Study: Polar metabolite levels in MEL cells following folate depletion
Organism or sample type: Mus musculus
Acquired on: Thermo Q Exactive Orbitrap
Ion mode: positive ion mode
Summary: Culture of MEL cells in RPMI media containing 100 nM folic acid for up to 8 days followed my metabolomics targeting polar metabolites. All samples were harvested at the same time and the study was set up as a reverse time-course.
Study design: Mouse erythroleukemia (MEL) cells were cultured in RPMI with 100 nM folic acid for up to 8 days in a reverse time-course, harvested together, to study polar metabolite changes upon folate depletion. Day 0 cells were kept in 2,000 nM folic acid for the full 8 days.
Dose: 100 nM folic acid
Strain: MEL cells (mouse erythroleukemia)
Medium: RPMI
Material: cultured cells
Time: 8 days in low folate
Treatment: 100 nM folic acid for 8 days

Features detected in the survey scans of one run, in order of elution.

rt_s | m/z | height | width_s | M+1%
269 | 754.535 | 5.8e4 | 13 | -
271 | 134.027 | 6.8e5 | 26 | -
271 | 290.153 | 6.6e5 | 37 | 19
271 | 172.116 | 5.6e5 | 370 | -
271 | 276.195 | 5.3e5 | 284 | 21
271 | 140.082 | 4.2e5 | 6 | -
271 | 202.107 | 3.5e5 | 43 | -
271 | 112.087 | 3.3e5 | 6 | -
271 | 298.114 | 3.2e5 | 16 | 12
271 | 101.071 | 2.8e5 | 4 | -
271 | 137.082 | 2.6e5 | 6 | -
271 | 145.097 | 2.6e5 | 6 | -
271 | 265.175 | 2.5e5 | 35 | -
271 | 154.097 | 2.2e5 | 6 | -
271 | 218.139 | 1.8e5 | 23 | -
271 | 246.114 | 1.6e5 | 39 | -
271 | 324.091 | 1.5e5 | 26 | -
271 | 126.066 | 1.5e5 | 9 | -
271 | 186.149 | 1.4e5 | 240 | -
271 | 247.091 | 1.3e5 | 42 | -
271 | 247.166 | 1.3e5 | 51 | -
271 | 163.098 | 1.2e5 | 6 | -
271 | 98.096 | 1.1e5 | 86 | -
271 | 217.082 | 1.1e5 | 12 | -
271 | 152.082 | 1.1e5 | 6 | -
271 | 240.142 | 1.0e5 | 66 | -
271 | 260.160 | 1.0e5 | 20 | -
271 | 144.113 | 1.0e5 | 6 | -
271 | 316.150 | 9.8e4 | 16 | -
271 | 88.022 | 9.7e4 | 19 | -
271 | 286.140 | 9.1e4 | 5 | -
271 | 223.108 | 9.0e4 | 15 | -
271 | 308.043 | 8.8e4 | 102 | -
271 | 258.074 | 8.3e4 | 16 | -
271 | 775.639 | 8.1e4 | 19 | -
271 | 188.092 | 7.3e4 | 16 | -
271 | 349.208 | 7.2e4 | 4 | -
271 | 648.462 | 7.0e4 | 41 | -
271 | 116.071 | 6.9e4 | 20 | -
271 | 283.190 | 6.5e4 | 10 | -
271 | 257.151 | 6.4e4 | 17 | -
271 | 216.124 | 6.2e4 | 6 | -
271 | 208.170 | 6.2e4 | 6 | -
271 | 91.743 | 6.2e4 | 7 | -
271 | 203.183 | 6.1e4 | 45 | -
271 | 142.086 | 6.1e4 | 7 | -
271 | 369.149 | 2.9e5 | 23 | 22
271 | 291.172 | 1.4e5 | 32 | -
272 | 196.083 | 4.9e5 | 22 | -
272 | 178.072 | 2.2e5 | 20 | -
272 | 146.118 | 1.8e5 | 32 | -
272 | 221.115 | 1.2e5 | 41 | -
272 | 267.077 | 9.6e4 | 39 | -
272 | 368.153 | 8.2e4 | 25 | -
272 | 228.123 | 7.5e4 | 48 | -
272 | 115.087 | 6.8e4 | 7 | -
272 | 211.169 | 6.2e4 | 10 | -
272 | 264.082 | 6.1e4 | 6 | -
272 | 343.197 | 5.9e4 | 7 | -
272 | 266.091 | 5.7e4 | 4 | -
275 | 184.133 | 7.8e4 | 58 | -
275 | 411.046 | 6.5e4 | 7 | -
277 | 210.134 | 7.0e5 | 22 | -
277 | 409.183 | 1.9e5 | 197 | -
277 | 202.035 | 9.5e4 | 82 | -
277 | 205.086 | 6.2e4 | 7 | -
277 | 169.134 | 6.1e4 | 7 | -
277 | 355.216 | 6.1e4 | 14 | -
277 | 326.146 | 5.6e4 | 17 | -
278 | 166.073 | 5.4e5 | 26 | -
278 | 361.173 | 2.2e5 | 16 | -
278 | 245.026 | 1.8e5 | 32 | -
278 | 220.129 | 1.2e5 | 7 | -
278 | 227.103 | 8.4e4 | 7 | -
278 | 155.118 | 8.2e4 | 63 | -
278 | 243.103 | 7.9e4 | 6 | -
278 | 174.998 | 7.7e4 | 44 | -
278 | 648.462 | 7.6e4 | 9 | -
278 | 84.508 | 7.1e4 | 26 | -
278 | 439.382 | 7.0e4 | 4 | -
278 | 745.593 | 6.9e4 | 9 | -
278 | 159.169 | 6.8e4 | 7 | -
278 | 461.273 | 6.7e4 | 67 | -
278 | 190.126 | 5.8e4 | 9 | -
279 | 240.071 | 2.9e5 | 30 | -
279 | 220.109 | 1.9e5 | 35 | -
279 | 116.079 | 1.3e5 | 16 | -
279 | 226.082 | 1.2e5 | 16 | -
279 | 752.557 | 7.5e4 | 6 | -
279 | 260.186 | 7.1e4 | 6 | -
279 | 432.280 | 5.8e4 | 4 | -
281 | 311.148 | 1.2e5 | 210 | -
281 | 100.076 | 7.0e4 | 12 | -
281 | 131.162 | 6.0e4 | 13 | -
282 | 334.113 | 5.8e5 | 21 | -
282 | 267.008 | 2.9e5 | 31 | -
282 | 114.066 | 2.2e5 | 19 | -
282 | 117.081 | 1.6e5 | 7 | -
282 | 328.173 | 1.5e5 | 17 | -
282 | 140.082 | 1.5e5 | 14 | -
282 | 163.133 | 9.3e4 | 63 | -
282 | 100.112 | 8.0e4 | 19 | -
282 | 405.133 | 6.8e4 | 9 | -
282 | 282.982 | 6.8e4 | 26 | -
282 | 268.103 | 6.1e4 | 28 | -
282 | 288.112 | 5.8e4 | 9 | -
282 | 314.269 | 5.7e4 | 9 | -
284 | 118.082 | 2.9e5 | 16 | -
284 | 139.067 | 2.2e5 | 16 | -
284 | 336.195 | 2.1e5 | 16 | 20
284 | 709.515 | 1.8e5 | 298 | -
284 | 162.998 | 1.5e5 | 26 | -
284 | 234.982 | 1.3e5 | 26 | -
284 | 343.295 | 6.4e4 | 4 | -
284 | 342.160 | 6.2e4 | 6 | -
284 | 280.162 | 6.2e4 | 9 | -
284 | 279.093 | 6.1e4 | 7 | -
284 | 126.066 | 5.8e4 | 7 | -
285 | 289.055 | 5.7e5 | 23 | 13
285 | 193.083 | 2.0e5 | 17 | -
285 | 730.537 | 9.4e4 | 19 | -
285 | 203.184 | 8.1e4 | 12 | -
285 | 390.203 | 7.0e4 | 7 | -
285 | 326.196 | 6.3e4 | 4 | -
287 | 166.078 | 2.3e5 | 14 | -
287 | 357.249 | 1.7e5 | 17 | 24
287 | 335.116 | 9.0e4 | 16 | -
287 | 236.164 | 7.9e4 | 33 | -
287 | 228.142 | 7.7e4 | 29 | -
287 | 201.087 | 7.5e4 | 14 | -
287 | 736.574 | 6.7e4 | 6 | -
288 | 176.104 | 1.8e5 | 13 | -
288 | 702.540 | 7.1e4 | 22 | -
288 | 302.196 | 7.0e4 | 4 | -
288 | 260.186 | 6.2e4 | 9 | -
288 | 159.169 | 5.7e4 | 7 | -
288 | 340.212 | 5.7e4 | 4 | -
290 | 297.058 | 2.4e5 | 212 | -
290 | 166.092 | 1.5e5 | 7 | -
290 | 120.084 | 1.4e5 | 10 | -
290 | 391.219 | 1.1e5 | 22 | -
290 | 756.551 | 8.4e4 | 29 | -
290 | 498.126 | 6.0e4 | 6 | -
291 | 346.161 | 1.3e5 | 16 | -
291 | 770.603 | 1.2e5 | 25 | -
291 | 237.087 | 7.7e4 | 6 | -
291 | 404.218 | 7.3e4 | 14 | -
291 | 445.312 | 6.0e4 | 4 | -
292 | 227.139 | 6.5e5 | 90 | -
292 | 103.054 | 3.7e5 | 13 | -
292 | 171.103 | 2.8e5 | 16 | -
292 | 158.090 | 2.5e5 | 16 | -
292 | 200.164 | 2.4e5 | 249 | -
292 | 174.107 | 1.9e5 | 12 | -
292 | 116.053 | 1.9e5 | 236 | -
292 | 131.049 | 1.7e5 | 17 | -
292 | 230.158 | 1.6e5 | 26 | -
292 | 410.174 | 1.5e5 | 14 | -
292 | 361.208 | 1.1e5 | 6 | -
292 | 339.180 | 6.9e4 | 16 | -
292 | 400.243 | 6.7e4 | 35 | -
292 | 745.592 | 6.2e4 | 7 | -
292 | 267.195 | 6.1e4 | 12 | -
292 | 318.191 | 5.5e4 | 4 | -
292 | 274.165 | 5.5e4 | 4 | -
292 | 272.149 | 5.5e4 | 4 | -
294 | 149.060 | 3.5e5 | 19 | -
294 | 210.050 | 2.5e5 | 16 | -
294 | 246.099 | 2.3e5 | 41 | -
294 | 167.083 | 1.8e5 | 17 | -
294 | 251.981 | 1.4e5 | 10 | -
294 | 773.623 | 1.2e5 | 14 | -
294 | 206.066 | 1.2e5 | 61 | -
294 | 806.568 | 1.1e5 | 23 | -
294 | 91.743 | 1.0e5 | 20 | -
294 | 261.121 | 8.6e4 | 12 | -
294 | 198.096 | 8.2e4 | 14 | -
294 | 336.310 | 7.6e4 | 33 | -
294 | 145.097 | 7.6e4 | 6 | -
294 | 311.185 | 7.5e4 | 4 | -
294 | 256.227 | 6.1e4 | 17 | -
294 | 125.098 | 6.0e4 | 9 | -
294 | 540.447 | 5.5e4 | 4 | -
294 | 420.201 | 1.6e5 | 13 | 7
295 | 111.081 | 4.6e5 | 14 | -
295 | 125.071 | 3.8e5 | 27 | -
295 | 140.079 | 3.6e5 | 16 | -
295 | 178.118 | 2.1e5 | 16 | -
295 | 227.085 | 1.5e5 | 41 | -
295 | 118.065 | 1.1e5 | 12 | -
295 | 258.074 | 9.9e4 | 9 | -
295 | 166.029 | 9.7e4 | 7 | -
295 | 254.175 | 9.1e4 | 12 | -
295 | 178.072 | 8.5e4 | 46 | -
295 | 346.258 | 7.8e4 | 48 | -
295 | 411.178 | 7.3e4 | 14 | -
295 | 496.421 | 5.7e4 | 6 | -
295 | 399.347 | 5.7e4 | 7 | -
297 | 143.082 | 6.0e5 | 17 | -
297 | 166.094 | 3.2e5 | 10 | -
297 | 269.135 | 1.1e5 | 16 | -
297 | 111.055 | 8.8e4 | 17 | -
297 | 84.509 | 7.9e4 | 26 | -
297 | 780.552 | 7.9e4 | 19 | -
297 | 414.246 | 7.6e4 | 13 | -
297 | 255.087 | 6.8e4 | 4 | -
297 | 295.154 | 6.4e4 | 6 | -
297 | 550.629 | 5.7e4 | 7 | -
298 | 169.084 | 2.3e5 | 14 | -
298 | 270.119 | 2.3e5 | 18 | -
298 | 220.077 | 2.2e5 | 16 | -
298 | 335.192 | 1.4e5 | 25 | -
298 | 114.073 | 1.2e5 | 17 | -
298 | 125.107 | 1.1e5 | 113 | -
298 | 189.087 | 6.9e4 | 7 | -
298 | 294.154 | 6.5e4 | 20 | -
298 | 275.233 | 5.7e4 | 10 | -
300 | 253.117 | 3.2e5 | 20 | -
300 | 176.122 | 2.8e5 | 6 | -
300 | 290.135 | 1.0e5 | 12 | -
300 | 290.123 | 9.2e4 | 6 | -
300 | 190.086 | 8.9e4 | 6 | -
300 | 254.211 | 8.0e4 | 4 | -
300 | 702.539 | 7.4e4 | 7 | -
300 | 228.232 | 7.0e4 | 9 | -
300 | 180.102 | 6.7e4 | 7 | -
300 | 308.185 | 6.5e4 | 6 | -
300 | 272.138 | 6.5e4 | 13 | -
300 | 86.060 | 6.3e4 | 12 | -
300 | 298.346 | 6.1e4 | 12 | -
300 | 252.109 | 6.0e4 | 16 | -
300 | 258.170 | 6.0e4 | 4 | -
300 | 744.555 | 5.9e4 | 7 | -
300 | 288.113 | 5.7e4 | 16 | -
300 | 815.693 | 5.7e4 | 6 | -
300 | 144.066 | 5.7e4 | 6 | -
300 | 390.203 | 5.6e4 | 7 | -
301 | 205.086 | 7.0e4 | 7 | -
301 | 257.151 | 6.9e4 | 6 | -
301 | 720.553 | 6.1e4 | 12 | -
302 | 308.117 | 1.0e5 | 55 | -
302 | 279.093 | 6.0e4 | 4 | -
304 | 254.125 | 5.3e5 | 19 | 10
304 | 234.145 | 7.7e4 | 29 | -
304 | 112.076 | 6.6e4 | 10 | -
304 | 316.248 | 5.4e4 | 4 | -
305 | 148.025 | 7.4e4 | 35 | -
305 | 767.539 | 6.2e4 | 6 | -
305 | 794.603 | 5.8e4 | 10 | -
305 | 163.098 | 5.7e4 | 6 | -
305 | 143.040 | 5.7e4 | 12 | -
305 | 123.040 | 5.6e4 | 10 | -
307 | 183.168 | 1.3e5 | 168 | -
307 | 190.126 | 6.4e4 | 9 | -
307 | 126.128 | 6.1e4 | 9 | -
307 | 84.509 | 5.6e4 | 7 | -
308 | 212.149 | 1.6e5 | 23 | -
308 | 189.073 | 1.1e5 | 15 | -
308 | 159.168 | 8.6e4 | 32 | -
308 | 648.462 | 8.0e4 | 28 | -
308 | 170.117 | 8.0e4 | 22 | -
308 | 136.022 | 6.5e4 | 19 | -
308 | 280.162 | 6.3e4 | 7 | -
308 | 140.101 | 6.1e4 | 12 | -
308 | 193.134 | 5.9e4 | 17 | -
310 | 155.056 | 1.2e5 | 33 | -
310 | 201.087 | 7.1e4 | 25 | -
310 | 144.065 | 6.2e4 | 17 | -
310 | 180.102 | 5.8e4 | 6 | -
311 | 228.232 | 8.6e4 | 7 | -
311 | 148.097 | 6.1e4 | 22 | -
311 | 168.066 | 5.7e4 | 23 | -
313 | 139.098 | 7.3e5 | 20 | -
314 | 140.082 | 4.2e5 | 6 | -
314 | 73.076 | 3.7e5 | 6 | -
314 | 112.087 | 2.8e5 | 6 | -
314 | 166.097 | 2.2e5 | 10 | -
314 | 145.097 | 2.2e5 | 6 | -
314 | 122.071 | 1.8e5 | 6 | -
314 | 188.092 | 9.6e4 | 28 | -
314 | 127.087 | 9.5e4 | 61 | -
314 | 204.124 | 8.9e4 | 7 | -
314 | 155.081 | 8.2e4 | 25 | -
314 | 425.931 | 7.3e4 | 4 | -
314 | 250.128 | 6.4e4 | 8 | -
316 | 144.927 | 7.5e4 | 30 | -
316 | 173.128 | 6.3e4 | 15 | -
316 | 198.149 | 6.0e4 | 6 | -
316 | 200.092 | 5.8e4 | 6 | -
317 | 120.102 | 2.6e5 | 12 | -
317 | 127.123 | 9.1e4 | 17 | -
317 | 120.065 | 6.9e4 | 19 | -
317 | 123.040 | 5.7e4 | 6 | -
317 | 158.081 | 5.4e4 | 6 | -
317 | 455.188 | 2.3e5 | 13 | 26
318 | 143.154 | 4.0e5 | 291 | -
318 | 187.120 | 2.0e5 | 16 | -
318 | 182.104 | 1.6e5 | 16 | -
318 | 156.138 | 7.3e4 | 26 | -
318 | 117.139 | 7.0e4 | 15 | -
318 | 126.102 | 6.3e4 | 6 | -
318 | 247.092 | 5.6e4 | 6 | -
320 | 384.403 | 2.1e5 | 30 | -
320 | 334.222 | 1.3e5 | 22 | -
320 | 83.060 | 1.2e5 | 62 | -
320 | 179.068 | 8.6e4 | 17 | -
320 | 250.080 | 8.2e4 | 8 | -
320 | 550.629 | 7.5e4 | 10 | -
320 | 180.102 | 5.5e4 | 6 | -
321 | 113.054 | 1.1e5 | 17 | -
321 | 186.196 | 8.4e4 | 32 | -
321 | 747.572 | 6.5e4 | 6 | -
321 | 164.045 | 6.4e4 | 7 | -
321 | 230.175 | 5.7e4 | 13 | -
323 | 158.137 | 7.9e4 | 29 | -
323 | 142.086 | 6.1e4 | 10 | -
323 | 172.097 | 6.0e4 | 30 | -
324 | 364.136 | 1.1e5 | 39 | -
324 | 170.118 | 8.9e4 | 6 | -
324 | 773.623 | 7.0e4 | 25 | -
324 | 152.082 | 6.9e4 | 7 | -
324 | 283.165 | 5.4e4 | 6 | -
326 | 173.092 | 3.8e5 | 16 | -
326 | 189.087 | 7.4e4 | 38 | -
326 | 138.103 | 7.0e4 | 9 | -
326 | 354.124 | 6.9e4 | 9 | -
326 | 192.081 | 5.8e4 | 6 | -
326 | 272.138 | 5.8e4 | 12 | -
326 | 273.157 | 1.4e5 | 10 | -
327 | 228.232 | 1.0e5 | 38 | -
327 | 129.066 | 8.9e4 | 26 | -
327 | 718.539 | 8.0e4 | 6 | -
327 | 796.619 | 7.3e4 | 9 | -
327 | 244.174 | 6.8e4 | 6 | -
327 | 211.169 | 5.8e4 | 19 | -
327 | 86.060 | 5.6e4 | 16 | -
327 | 139.112 | 5.5e4 | 7 | -
329 | 268.140 | 1.1e5 | 12 | -
329 | 144.102 | 8.8e4 | 13 | -
329 | 811.667 | 8.0e4 | 17 | -
329 | 747.572 | 7.7e4 | 9 | -
329 | 285.207 | 7.0e4 | 6 | -
329 | 279.093 | 7.0e4 | 6 | -
329 | 160.181 | 6.5e4 | 6 | -
329 | 280.175 | 6.4e4 | 7 | -
329 | 143.040 | 6.1e4 | 16 | -
329 | 372.154 | 5.9e4 | 14 | -
330 | 209.092 | 2.6e5 | 20 | -
330 | 176.066 | 2.5e5 | 20 | -
330 | 469.436 | 1.8e5 | 20 | -
330 | 241.059 | 1.2e5 | 151 | -
330 | 692.558 | 8.9e4 | 30 | -
330 | 132.062 | 8.5e4 | 14 | -
330 | 126.066 | 7.8e4 | 30 | -
330 | 371.327 | 7.8e4 | 36 | -
330 | 377.251 | 7.0e4 | 16 | -
330 | 185.092 | 6.6e4 | 7 | -
330 | 200.128 | 6.3e4 | 25 | -
330 | 360.311 | 5.8e4 | 12 | -
330 | 444.270 | 5.5e4 | 4 | -
332 | 158.118 | 1.4e5 | 242 | -
332 | 111.055 | 1.3e5 | 17 | -
332 | 794.604 | 9.3e4 | 7 | -
332 | 721.592 | 8.7e4 | 19 | -
332 | 227.103 | 8.6e4 | 41 | -
332 | 91.107 | 7.5e4 | 10 | -
332 | 168.158 | 5.8e4 | 9 | -
332 | 470.440 | 6.8e4 | 14 | -
333 | 87.100 | 4.5e5 | 17 | -
333 | 370.233 | 2.6e5 | 20 | 26
333 | 96.081 | 1.9e5 | 230 | -
333 | 252.102 | 1.4e5 | 20 | -
333 | 141.123 | 1.4e5 | 17 | -
333 | 269.211 | 9.8e4 | 12 | -
333 | 245.222 | 9.2e4 | 25 | -
333 | 70.065 | 8.7e4 | 131 | -
333 | 294.181 | 7.3e4 | 7 | -
333 | 258.108 | 6.8e4 | 13 | -
333 | 814.630 | 6.6e4 | 13 | -
333 | 252.053 | 6.5e4 | 6 | -
333 | 193.134 | 6.5e4 | 6 | -
333 | 333.129 | 6.4e4 | 7 | -
333 | 326.196 | 6.3e4 | 6 | -
333 | 703.574 | 6.2e4 | 20 | -
333 | 369.213 | 6.1e4 | 10 | -
333 | 359.204 | 6.0e4 | 7 | -
333 | 279.093 | 5.9e4 | 4 | -
334 | 234.077 | 3.1e5 | 228 | -
334 | 138.122 | 1.5e5 | 17 | -
334 | 570.457 | 8.6e4 | 39 | -
334 | 91.743 | 8.5e4 | 17 | -
334 | 730.537 | 8.3e4 | 22 | -
334 | 84.509 | 6.9e4 | 17 | -
334 | 756.552 | 6.8e4 | 9 | -
334 | 173.129 | 6.8e4 | 32 | -
334 | 745.592 | 6.7e4 | 17 | -
334 | 245.150 | 6.5e4 | 6 | -
334 | 411.046 | 6.0e4 | 12 | -
334 | 147.168 | 5.9e4 | 9 | -
334 | 476.454 | 5.8e4 | 4 | -
